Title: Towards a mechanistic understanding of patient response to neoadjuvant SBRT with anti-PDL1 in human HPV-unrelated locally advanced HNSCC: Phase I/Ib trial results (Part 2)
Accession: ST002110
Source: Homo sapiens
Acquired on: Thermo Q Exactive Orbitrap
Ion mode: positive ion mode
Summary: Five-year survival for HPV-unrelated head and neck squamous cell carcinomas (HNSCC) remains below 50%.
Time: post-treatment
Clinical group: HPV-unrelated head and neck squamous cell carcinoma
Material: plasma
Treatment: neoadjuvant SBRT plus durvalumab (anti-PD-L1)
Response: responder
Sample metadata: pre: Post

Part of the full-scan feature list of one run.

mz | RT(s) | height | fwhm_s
80.049 | 105 | 4.8e6 | 17
79.042 | 105 | 6.2e5 | 7
223.154 | 106 | 9.8e5 | 2
241.203 | 106 | 9.7e5 | 2
245.095 | 106 | 8.3e5 | 1
737.618 | 106 | 7.0e5 | 1
737.730 | 106 | 5.1e5 | 1
195.087 | 106 | 1.1e7 | 1
340.259 | 106 | 2.3e6 | 1
265.118 | 106 | 2.3e6 | 1
82.065 | 106 | 2.2e6 | 7
267.180 | 106 | 1.3e6 | 1
84.081 | 106 | 5.6e7 | 7
129.102 | 106 | 3.7e6 | 1
302.053 | 106 | 2.2e6 | 3
453.343 | 106 | 1.5e6 | 1
328.232 | 106 | 8.6e5 | 1
566.427 | 106 | 6.6e5 | 2
300.053 | 106 | 5.5e5 | 3
187.096 | 107 | 2.2e8 | 2
227.089 | 107 | 4.5e7 | 2
205.107 | 107 | 3.6e7 | 2
222.133 | 107 | 7.0e6 | 2
129.054 | 107 | 5.6e6 | 2
101.060 | 107 | 4.0e6 | 2
111.044 | 107 | 3.9e6 | 2
139.075 | 107 | 3.2e6 | 3
466.124 | 107 | 2.5e6 | 2
465.126 | 107 | 2.5e6 | 2
303.050 | 107 | 2.1e6 | 3
147.065 | 107 | 2.1e6 | 2
83.049 | 107 | 1.3e6 | 2
169.086 | 107 | 1.1e6 | 2
467.121 | 107 | 1.0e6 | 2
463.125 | 107 | 7.5e5 | 2
372.259 | 107 | 6.0e5 | 2
243.063 | 107 | 5.7e5 | 2
300.029 | 107 | 5.4e5 | 2
431.188 | 107 | 1.6e6 | 2
211.115 | 107 | 4.9e5 | 2
304.047 | 107 | 6.8e5 | 3
286.201 | 108 | 1.8e6 | 1
218.211 | 108 | 1.4e6 | 2
135.084 | 108 | 1.2e6 | 4
281.195 | 108 | 6.5e5 | 1
342.248 | 108 | 6.1e5 | 1
225.088 | 108 | 5.4e5 | 1
386.274 | 108 | 5.1e5 | 2
239.091 | 109 | 2.2e6 | 2
310.201 | 109 | 8.6e5 | 2
201.112 | 109 | 5.0e5 | 2
114.091 | 109 | 7.0e7 | 2
139.988 | 109 | 3.7e6 | 3
157.988 | 109 | 2.8e6 | 4
185.983 | 109 | 2.2e6 | 3
199.015 | 109 | 1.7e6 | 4
288.216 | 109 | 1.6e6 | 2
184.985 | 109 | 1.5e6 | 3
181.014 | 109 | 1.2e6 | 3
155.118 | 109 | 8.5e5 | 2
216.981 | 109 | 7.5e5 | 3
240.180 | 109 | 7.2e5 | 1
186.981 | 109 | 5.7e5 | 3
91.006 | 109 | 5.6e5 | 4
245.138 | 110 | 6.8e6 | 2
112.018 | 110 | 3.9e6 | 4
156.991 | 110 | 2.6e6 | 4
308.206 | 110 | 2.1e6 | 2
398.326 | 110 | 1.1e6 | 1
90.507 | 110 | 5.9e5 | 4
167.998 | 110 | 5.8e5 | 4
186.221 | 110 | 5.4e5 | 1
223.988 | 110 | 5.2e5 | 3
215.983 | 110 | 4.9e5 | 3
111.020 | 110 | 9.9e6 | 4
111.519 | 110 | 8.2e6 | 4
285.130 | 110 | 6.7e6 | 2
263.148 | 110 | 3.9e6 | 2
110.020 | 110 | 2.5e6 | 4
154.990 | 110 | 1.8e6 | 4
131.533 | 110 | 1.7e6 | 3
280.175 | 110 | 1.2e6 | 2
273.169 | 110 | 8.3e5 | 2
132.531 | 110 | 6.6e5 | 3
109.522 | 110 | 6.3e5 | 3
84.057 | 110 | 5.8e5 | 5
183.010 | 110 | 5.3e5 | 3
128.107 | 110 | 8.8e6 | 2
330.084 | 111 | 2.3e6 | 2
331.081 | 111 | 2.0e6 | 3
213.196 | 111 | 2.0e6 | 2
177.091 | 111 | 1.2e6 | 2
246.242 | 111 | 1.1e6 | 1
332.078 | 111 | 7.7e5 | 2
328.084 | 111 | 5.9e5 | 2
314.232 | 111 | 1.0e6 | 2
215.128 | 111 | 2.8e8 | 2
233.138 | 111 | 2.0e8 | 2
255.120 | 111 | 1.1e8 | 2
250.164 | 111 | 3.8e7 | 2
129.054 | 111 | 2.1e7 | 2
147.065 | 111 | 1.6e7 | 2
197.117 | 111 | 1.3e7 | 2
101.060 | 111 | 1.3e7 | 2
111.044 | 111 | 1.0e7 | 2
487.250 | 111 | 7.7e6 | 2
521.188 | 111 | 4.9e6 | 2
522.186 | 111 | 4.2e6 | 2
256.154 | 111 | 3.5e6 | 2
523.184 | 111 | 2.5e6 | 2
179.107 | 111 | 2.0e6 | 2
519.188 | 111 | 1.8e6 | 2
105.091 | 111 | 1.7e6 | 2
239.146 | 111 | 1.5e6 | 2
465.269 | 111 | 1.4e6 | 1
271.094 | 111 | 1.4e6 | 2
278.196 | 111 | 1.4e6 | 2
585.270 | 111 | 8.4e5 | 2
151.112 | 111 | 7.9e5 | 2
509.232 | 111 | 6.9e5 | 2
328.060 | 111 | 6.8e5 | 2
513.247 | 111 | 5.2e5 | 2
142.086 | 111 | 4.9e5 | 2
83.060 | 112 | 1.3e8 | 10
524.370 | 112 | 1.3e6 | 7
350.180 | 112 | 3.0e7 | 2
187.096 | 112 | 2.4e7 | 2
355.136 | 112 | 1.2e7 | 2
333.154 | 112 | 7.7e6 | 2
153.091 | 112 | 1.4e6 | 2
378.212 | 112 | 1.0e6 | 2
84.057 | 112 | 9.2e5 | 3
205.107 | 112 | 6.5e5 | 2
111.020 | 113 | 6.9e6 | 4
316.248 | 113 | 1.9e6 | 2
327.216 | 113 | 6.8e5 | 3
114.073 | 113 | 6.6e5 | 7
345.227 | 113 | 4.8e5 | 3
253.119 | 113 | 1.8e7 | 2
167.047 | 113 | 3.6e6 | 2
275.101 | 113 | 1.5e6 | 2
298.177 | 113 | 1.3e6 | 2
98.984 | 113 | 8.0e5 | 2
184.985 | 113 | 6.8e5 | 3
208.073 | 113 | 5.9e5 | 2
140.011 | 113 | 5.6e5 | 2
496.339 | 113 | 7.1e7 | 3
111.519 | 113 | 7.0e6 | 5
131.533 | 113 | 1.9e6 | 5
518.321 | 113 | 1.8e6 | 2
229.143 | 113 | 1.6e6 | 2
185.983 | 113 | 1.2e6 | 4
163.133 | 113 | 1.1e6 | 3
297.645 | 113 | 1.1e6 | 3
317.659 | 113 | 7.3e5 | 2
132.531 | 113 | 6.7e5 | 5
297.146 | 113 | 6.6e5 | 3
91.006 | 113 | 4.9e5 | 3
408.222 | 114 | 1.1e7 | 2
413.177 | 114 | 6.4e6 | 2
373.185 | 114 | 5.5e6 | 2
436.253 | 114 | 1.4e6 | 2
241.227 | 114 | 1.3e6 | 2
391.196 | 114 | 1.3e6 | 2
273.169 | 114 | 9.0e5 | 2
245.138 | 114 | 7.1e5 | 2
274.273 | 114 | 2.8e6 | 2
84.064 | 115 | 5.9e6 | 12
97.076 | 115 | 1.2e6 | 8
758.569 | 115 | 1.2e6 | 11
84.057 | 115 | 9.1e5 | 6
191.106 | 115 | 7.6e5 | 2
378.211 | 115 | 4.4e7 | 2
361.185 | 115 | 4.1e7 | 2
215.127 | 115 | 2.0e7 | 2
383.167 | 115 | 1.4e7 | 2
343.175 | 115 | 7.4e6 | 2
703.574 | 115 | 1.3e6 | 6
760.584 | 115 | 1.2e6 | 8
406.243 | 115 | 1.1e6 | 2
418.102 | 115 | 9.1e5 | 2
417.104 | 115 | 8.0e5 | 2
743.345 | 115 | 7.8e5 | 2
738.390 | 115 | 7.5e5 | 1
856.517 | 115 | 6.8e5 | 1
878.499 | 115 | 6.2e5 | 2
144.982 | 116 | 1.6e8 | 6
103.955 | 116 | 5.7e6 | 5
145.979 | 116 | 1.0e6 | 6
291.179 | 116 | 5.3e5 | 2
230.247 | 116 | 6.1e5 | 2
522.354 | 117 | 1.2e7 | 3
536.269 | 117 | 5.3e5 | 2
401.216 | 117 | 1.1e7 | 2
169.086 | 117 | 1.2e6 | 2
436.253 | 118 | 1.6e7 | 2
441.209 | 118 | 5.7e6 | 2
419.227 | 118 | 4.3e6 | 1
464.285 | 118 | 9.8e5 | 2
786.600 | 118 | 7.5e5 | 11
275.185 | 118 | 7.4e5 | 1
257.174 | 118 | 6.9e5 | 1
761.588 | 118 | 4.9e5 | 11
223.096 | 118 | 1.9e6 | 2
181.086 | 118 | 1.7e6 | 1
564.301 | 120 | 1.2e6 | 2
569.256 | 120 | 5.4e5 | 2
313.237 | 120 | 1.2e6 | 2
464.285 | 121 | 1.1e6 | 2
447.258 | 121 | 1.1e6 | 2
469.240 | 121 | 7.2e5 | 2
592.332 | 122 | 1.1e6 | 2
426.357 | 123 | 5.1e5 | 2
451.229 | 135 | 5.7e5 | 2
446.274 | 135 | 5.0e5 | 2
144.982 | 224 | 9.5e6 | 3
105.042 | 224 | 1.1e6 | 7
90.507 | 227 | 1.5e6 | 1
167.013 | 227 | 1.1e6 | 6
123.040 | 227 | 7.2e5 | 7
89.507 | 227 | 3.1e6 | 1
94.045 | 227 | 2.2e6 | 5
496.339 | 227 | 1.6e6 | 4
139.018 | 227 | 1.3e6 | 8
758.569 | 227 | 1.2e6 | 5
173.982 | 227 | 1.0e6 | 4
111.039 | 227 | 1.0e6 | 3
703.574 | 227 | 9.0e5 | 4
786.600 | 227 | 5.5e5 | 5
114.017 | 228 | 9.5e6 | 4
109.522 | 228 | 6.5e6 | 5
102.034 | 228 | 6.2e6 | 5
205.017 | 228 | 5.1e6 | 4
115.015 | 228 | 4.4e6 | 4
102.509 | 228 | 3.4e6 | 4
116.015 | 228 | 3.2e6 | 4
93.504 | 228 | 3.1e6 | 4
103.508 | 228 | 2.1e6 | 4
213.011 | 228 | 2.1e6 | 4
163.990 | 228 | 2.0e6 | 4
171.985 | 228 | 1.9e6 | 4
94.502 | 228 | 1.4e6 | 4
104.507 | 228 | 1.3e6 | 4
95.502 | 228 | 1.0e6 | 3
136.062 | 228 | 1.0e6 | 5
221.977 | 228 | 7.4e5 | 5
175.980 | 228 | 6.6e5 | 4
88.509 | 228 | 6.4e5 | 2
81.520 | 228 | 6.2e5 | 5
120.025 | 229 | 5.0e5 | 2
130.533 | 229 | 4.1e6 | 2
108.023 | 229 | 1.3e6 | 4
133.530 | 229 | 1.3e6 | 5
122.547 | 229 | 1.3e6 | 4
112.518 | 229 | 9.9e5 | 5
132.032 | 229 | 8.4e5 | 3
114.519 | 229 | 7.9e5 | 4
164.981 | 229 | 7.3e5 | 5
401.263 | 229 | 5.4e5 | 2
83.060 | 230 | 1.1e8 | 14
111.020 | 230 | 9.2e7 | 6
111.519 | 230 | 9.1e7 | 6
112.018 | 230 | 3.7e7 | 6
139.988 | 230 | 3.5e7 | 6
131.533 | 230 | 2.6e7 | 4
140.986 | 230 | 1.6e7 | 6
185.983 | 230 | 1.4e7 | 6
84.081 | 230 | 1.3e7 | 13
181.014 | 230 | 1.3e7 | 6
89.507 | 230 | 1.3e7 | 3
156.991 | 230 | 1.2e7 | 19
132.531 | 230 | 1.0e7 | 4
184.985 | 230 | 9.3e6 | 3
208.015 | 230 | 8.1e6 | 4
91.006 | 230 | 8.0e6 | 6
216.981 | 230 | 7.0e6 | 6
112.020 | 230 | 6.9e6 | 6
207.017 | 230 | 6.8e6 | 6
90.507 | 230 | 6.0e6 | 3
158.986 | 230 | 4.8e6 | 19
113.017 | 230 | 4.7e6 | 6
223.988 | 230 | 4.5e6 | 7
190.979 | 230 | 3.9e6 | 6
215.984 | 230 | 3.5e6 | 5
186.981 | 230 | 3.0e6 | 5
174.957 | 230 | 2.8e6 | 6
112.519 | 230 | 2.7e6 | 6
130.522 | 230 | 2.7e6 | 4
132.035 | 230 | 2.6e6 | 5
226.012 | 230 | 2.5e6 | 5
91.504 | 230 | 2.2e6 | 5
217.979 | 230 | 2.1e6 | 6
192.976 | 230 | 2.1e6 | 6
218.978 | 230 | 1.9e6 | 8
227.010 | 230 | 1.8e6 | 11
143.981 | 230 | 1.7e6 | 6
180.950 | 230 | 1.6e6 | 4
182.947 | 230 | 1.4e6 | 4
162.984 | 230 | 1.3e6 | 4
172.975 | 230 | 1.3e6 | 6
149.988 | 230 | 1.2e6 | 4
166.988 | 230 | 1.1e6 | 4
176.953 | 230 | 1.1e6 | 6
182.012 | 230 | 1.0e6 | 6
228.007 | 230 | 1.0e6 | 4
178.991 | 230 | 9.9e5 | 21
150.996 | 230 | 9.6e5 | 20
346.009 | 230 | 9.2e5 | 7
124.956 | 230 | 9.1e5 | 18
133.033 | 230 | 8.7e5 | 4
126.972 | 230 | 8.4e5 | 3
98.961 | 230 | 8.4e5 | 10
219.976 | 230 | 7.9e5 | 6
223.974 | 230 | 7.8e5 | 5
108.067 | 230 | 7.6e5 | 5
97.076 | 230 | 7.4e5 | 13
524.370 | 230 | 7.3e5 | 5
165.983 | 230 | 6.8e5 | 19
119.014 | 230 | 6.7e5 | 7
760.584 | 230 | 6.7e5 | 5
165.991 | 230 | 6.3e5 | 6
201.976 | 230 | 5.9e5 | 4
192.022 | 230 | 5.6e5 | 3
182.022 | 230 | 5.5e5 | 3
101.071 | 230 | 5.1e5 | 11
124.087 | 230 | 5.0e5 | 7
100.011 | 231 | 1.3e7 | 12
100.513 | 231 | 7.3e5 | 5
199.015 | 231 | 1.1e7 | 12
175.954 | 231 | 3.1e6 | 9
198.017 | 231 | 2.1e6 | 13
177.951 | 231 | 9.0e5 | 9
200.012 | 231 | 8.6e5 | 15
178.949 | 231 | 5.0e5 | 6
149.953 | 231 | 4.8e5 | 5
116.962 | 232 | 1.2e6 | 4
84.057 | 232 | 6.1e5 | 5
157.988 | 232 | 1.7e7 | 15
200.018 | 232 | 5.9e5 | 12
68.993 | 233 | 9.4e5 | 2
285.908 | 233 | 5.9e5 | 8
116.962 | 233 | 1.2e6 | 1
126.972 | 233 | 7.3e5 | 3
88.509 | 233 | 7.3e5 | 5
158.992 | 233 | 6.9e5 | 12
97.969 | 233 | 5.3e5 | 6
68.993 | 235 | 8.5e5 | 2
116.962 | 235 | 1.1e6 | 1
282.910 | 235 | 2.7e6 | 6
199.029 | 235 | 8.2e5 | 22
117.028 | 235 | 5.1e5 | 3
180.022 | 236 | 2.0e6 | 9
88.509 | 236 | 1.3e6 | 2
199.975 | 236 | 7.1e5 | 6
179.014 | 236 | 6.5e5 | 14
160.984 | 236 | 6.5e5 | 18
321.884 | 236 | 5.9e5 | 6
111.521 | 236 | 3.9e6 | 12
211.987 | 236 | 7.5e5 | 8
115.964 | 237 | 1.8e6 | 25
117.959 | 237 | 7.1e5 | 26
155.987 | 237 | 6.8e5 | 10
91.505 | 237 | 1.0e6 | 3
109.524 | 237 | 8.5e5 | 10
99.012 | 237 | 7.9e5 | 10
102.509 | 237 | 5.6e5 | 3
114.967 | 237 | 4.9e5 | 9
68.993 | 238 | 1.5e6 | 8
77.999 | 238 | 1.0e6 | 4
171.034 | 238 | 5.6e5 | 24
224.011 | 238 | 4.8e6 | 9
194.021 | 238 | 1.0e6 | 10
137.000 | 238 | 5.6e5 | 9
90.007 | 238 | 5.1e5 | 7
110.020 | 238 | 1.9e8 | 10
154.990 | 238 | 1.3e8 | 9
182.985 | 238 | 5.6e7 | 8
98.512 | 238 | 4.2e7 | 10
89.507 | 238 | 2.8e7 | 9
113.964 | 238 | 2.1e7 | 11
172.956 | 238 | 2.1e7 | 6
196.017 | 238 | 1.7e7 | 10
110.522 | 238 | 1.5e7 | 10
213.983 | 238 | 1.4e7 | 6
109.022 | 238 | 1.1e7 | 10
138.995 | 238 | 1.1e7 | 9
152.995 | 238 | 8.3e6 | 9
144.982 | 238 | 6.6e6 | 20
141.959 | 238 | 6.1e6 | 9
137.987 | 238 | 5.2e6 | 17
167.998 | 238 | 5.1e6 | 15
180.990 | 238 | 2.8e6 | 8
97.514 | 238 | 2.7e6 | 10
153.993 | 238 | 2.4e6 | 13
99.014 | 238 | 2.3e6 | 10
195.993 | 238 | 2.3e6 | 19
155.991 | 238 | 2.0e6 | 9
328.915 | 238 | 2.0e6 | 5
88.509 | 238 | 1.7e6 | 2
90.008 | 238 | 1.5e6 | 9
